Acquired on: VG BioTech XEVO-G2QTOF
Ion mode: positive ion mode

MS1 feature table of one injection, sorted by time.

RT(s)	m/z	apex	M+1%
691	534.315	2.9e2	33
691	1029.677	2.2e2	-
691	920.674	1.8e2	-
691	525.217	1.7e2	-
691	223.989	1.5e2	-
691	287.897	1.3e2	-
693	512.302	4.1e2	77
693	942.601	3.8e2	-
693	942.636	3.8e2	-
693	501.840	3.1e2	-
693	943.619	2.9e2	-
693	523.852	2.5e2	-
693	200.128	2.3e2	-
693	491.207	2.3e2	-
693	353.205	1.6e2	-
693	985.597	1.4e2	-
693	300.895	1.4e2	-
693	876.686	1.3e2	-
694	854.548	3.8e2	-
694	200.993	3.0e2	-
694	338.345	2.9e2	-
694	287.883	2.3e2	-
694	832.651	2.2e2	-
694	70.066	1.8e2	-
694	468.270	1.6e2	-
694	349.170	1.5e2	-
695	767.503	2.9e2	-
695	832.633	2.9e2	-
695	90.005	2.0e2	-
695	986.662	1.8e2	-
695	102.091	1.3e2	-
695	140.109	1.2e2	-
696	723.498	4.1e2	-
696	612.509	4.0e2	-
696	502.353	3.2e2	-
696	282.911	2.2e2	-
696	275.125	1.8e2	-
696	767.533	1.5e2	44
697	112.086	2.9e2	-
697	480.417	2.9e2	-
